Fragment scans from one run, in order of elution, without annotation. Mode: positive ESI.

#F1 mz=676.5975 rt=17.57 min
strong (>50%) at m/z 336.116, 350.170, 563.244.
medium (10-50%) at m/z 218.120, 337.121, 449.219, 463.245, 549.281, 550.260, 564.274, 641.107.
weak (<10%) at m/z 219.133, 232.115, 250.076, 338.135, 351.137, 352.103, 354.173, 450.129, 464.242, 565.178, 642.067.

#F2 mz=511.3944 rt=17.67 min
strong (>50%) at m/z 283.123, 327.132, 343.126, 371.101, 467.168, 468.201, 473.322, 495.310.
medium (10-50%) at m/z 244.018, 311.262, 314.117, 335.085, 341.741, 432.241, 449.294, 465.039, 466.477, 469.280, 493.154, 494.960, 496.335, 500.581.

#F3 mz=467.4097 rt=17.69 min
strong (>50%) at m/z 283.097, 421.150, 423.170, 451.284.
medium (10-50%) at m/z 159.048, 203.153, 239.076, 258.994, 285.091, 296.300, 313.136, 317.137, 326.221, 337.170, 381.121, 419.235, 447.827, 449.173, 450.304, 463.254, 464.098, 464.840.

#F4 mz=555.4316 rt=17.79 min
strong (>50%) at m/z 511.253, 539.013.
medium (10-50%) at m/z 298.211, 312.209, 313.206, 318.053, 371.071, 416.709, 467.196, 469.818, 491.312, 499.834, 512.196, 522.547, 524.936, 526.024, 530.473, 534.045, 536.542, 537.223, 538.422, 553.809.

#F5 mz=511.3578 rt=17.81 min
strong (>50%) at m/z 467.144, 493.353, 502.210.
medium (10-50%) at m/z 142.980, 256.281, 283.119, 327.118, 361.042, 368.322, 423.155, 462.948, 464.417, 466.427, 468.232, 490.229, 491.591, 492.432, 493.119, 494.345, 495.310, 501.140, 508.275.

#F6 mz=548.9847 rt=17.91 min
strong (>50%) at m/z 292.234.
medium (10-50%) at m/z 282.310, 293.241, 298.364, 300.254, 318.245, 356.324, 398.375, 530.489, 531.391, 533.189.
weak (<10%) at m/z 264.235, 274.266, 296.294, 301.214, 357.303, 424.357, 465.199, 516.022, 529.508, 532.410, 539.077.

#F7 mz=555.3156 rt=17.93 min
strong (>50%) at m/z 467.183, 502.127, 503.293, 511.195, 524.858, 535.505, 536.543, 538.976, 539.155, 545.751.
medium (10-50%) at m/z 263.094, 298.293, 339.223, 354.191, 428.178, 513.283, 515.138, 516.710, 532.528, 533.725, 534.189, 537.191.

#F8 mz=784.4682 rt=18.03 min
strong (>50%) at m/z 290.116, 413.397, 501.284, 520.277, 528.555, 529.349, 599.506, 637.621, 707.303, 738.237, 747.840, 759.030, 766.603.
medium (10-50%) at m/z 314.243, 596.523, 682.553, 721.191, 722.411, 736.223, 750.866, 762.923, 765.340.

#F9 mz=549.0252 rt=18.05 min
strong (>50%) at m/z 292.244, 300.270, 533.221.
medium (10-50%) at m/z 282.218, 293.214, 298.261, 301.247, 318.276, 356.359, 398.401, 530.459.
weak (<10%) at m/z 262.315, 265.257, 270.145, 283.289, 399.320, 425.234, 451.272, 465.227, 507.115, 531.070, 532.386.

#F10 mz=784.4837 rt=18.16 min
strong (>50%) at m/z 501.325, 527.238, 599.334, 722.402, 736.731, 766.617, 772.793.
medium (10-50%) at m/z 423.441, 453.334, 483.303, 510.397, 523.393, 598.473, 668.490, 692.329, 698.593, 736.438, 741.374, 752.299, 763.486, 764.950, 765.920.

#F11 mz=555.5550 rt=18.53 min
strong (>50%) at m/z 539.013.
medium (10-50%) at m/z 244.928, 302.897, 362.849, 455.238, 490.962, 492.574, 496.054, 496.356, 498.163, 509.609, 510.242, 511.213, 523.673, 523.988, 525.037, 527.692, 529.960, 535.998, 538.346, 543.866, 547.367.

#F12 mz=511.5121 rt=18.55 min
strong (>50%) at m/z 467.188, 489.769, 491.489, 492.404, 493.331, 496.073, 500.656.
medium (10-50%) at m/z 423.187, 431.155, 437.801, 452.997, 465.734, 468.151, 483.952, 486.918, 488.490, 488.929, 490.755, 491.749, 492.970, 499.403, 501.335.

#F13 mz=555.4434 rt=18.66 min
strong (>50%) at m/z 493.135, 511.182, 538.989.
medium (10-50%) at m/z 361.847, 362.811, 461.806, 467.301, 492.177, 493.561, 508.137, 510.105, 510.616, 523.666, 524.028, 524.996, 533.106, 534.535, 537.183, 541.742, 542.803, 547.740, 553.694.

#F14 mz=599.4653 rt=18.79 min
strong (>50%) at m/z 520.212, 525.496, 537.117, 555.195, 578.745.
medium (10-50%) at m/z 405.052, 449.261, 494.264, 502.804, 505.874, 507.914, 510.898, 511.255, 551.908, 552.812, 553.657, 554.188, 556.315, 575.968, 576.580, 581.353, 591.388.

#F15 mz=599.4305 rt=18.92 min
strong (>50%) at m/z 511.216, 555.218.
medium (10-50%) at m/z 423.205, 449.103, 468.297, 493.333, 507.945, 509.052, 510.053, 528.972, 529.667, 537.328, 538.803, 554.240, 556.803, 574.673, 580.180, 587.469, 589.010, 589.554, 590.351, 591.776.

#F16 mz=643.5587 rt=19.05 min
strong (>50%) at m/z 400.490, 428.267, 527.203, 567.147, 595.522, 620.525, 640.834, 641.260.
medium (10-50%) at m/z 196.046, 214.099, 215.115, 427.179, 509.334, 568.585, 572.647, 600.874, 603.428, 611.471, 611.991, 619.210, 622.527, 634.897.

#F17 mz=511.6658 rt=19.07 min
strong (>50%) at m/z 423.977, 450.271, 467.248, 476.121, 490.346, 491.138, 492.273, 493.317, 493.805, 494.441, 500.682.
medium (10-50%) at m/z 345.116, 396.686, 405.210, 482.897, 492.595, 494.844, 495.127, 501.774, 503.335, 505.554, 506.085.

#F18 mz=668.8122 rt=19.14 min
strong (>50%) at m/z 210.127.
medium (10-50%) at m/z 196.060, 200.131, 228.064, 441.211, 455.237, 541.271, 555.223, 622.241, 640.386, 650.803, 651.446.
weak (<10%) at m/z 211.177, 214.124, 216.053, 229.054, 346.178, 442.356, 541.993, 616.460, 641.226, 654.432.

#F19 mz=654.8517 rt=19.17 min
strong (>50%) at m/z 196.079, 210.114, 214.129, 228.036, 541.253.
medium (10-50%) at m/z 211.027, 215.111, 314.183, 427.231, 441.183, 441.431, 442.077, 442.334, 445.184, 518.210, 522.366, 527.264, 528.284, 542.216, 626.278, 638.084, 640.243.

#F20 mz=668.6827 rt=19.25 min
strong (>50%) at m/z 210.135.
medium (10-50%) at m/z 196.085, 200.061, 211.161, 214.082, 228.104, 441.164, 455.353, 459.216, 541.327, 541.653, 640.280, 654.329.
weak (<10%) at m/z 329.223, 455.092, 458.771, 472.866, 519.772, 623.664, 639.958, 641.459, 652.273.

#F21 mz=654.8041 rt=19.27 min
strong (>50%) at m/z 210.118.
medium (10-50%) at m/z 196.083, 211.102, 214.155, 215.056, 228.117, 414.085, 427.161, 429.257, 441.228, 527.188, 527.390, 528.233, 541.112, 594.417, 626.092, 640.199.
weak (<10%) at m/z 197.009, 445.240, 541.312, 626.304, 632.184.

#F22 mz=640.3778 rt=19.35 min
strong (>50%) at m/z 196.102.
medium (10-50%) at m/z 214.078, 427.281, 527.229, 622.289.
weak (<10%) at m/z 186.022, 197.159, 198.084, 215.131, 222.084, 268.148, 310.179, 426.932, 446.059, 528.240, 554.801, 561.897, 599.448, 613.353, 623.131, 624.252, 638.777.

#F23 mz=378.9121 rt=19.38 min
strong (>50%) at m/z 133.112, 159.077, 171.122, 185.102, 197.081, 199.019, 213.139, 251.097, 253.102, 283.176, 293.117, 295.194, 309.190.
medium (10-50%) at m/z 142.051, 145.150, 157.119, 227.198, 255.185, 257.040, 280.053, 362.145, 369.924.

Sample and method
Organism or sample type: Fungi
Mass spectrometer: amaZon X
Preparation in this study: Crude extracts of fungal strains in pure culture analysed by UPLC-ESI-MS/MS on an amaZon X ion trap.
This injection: setting: root endosphere isolate; material: crude extract of pure fungal culture; method: UPLC-ESI-MS/MS, amaZon X
Data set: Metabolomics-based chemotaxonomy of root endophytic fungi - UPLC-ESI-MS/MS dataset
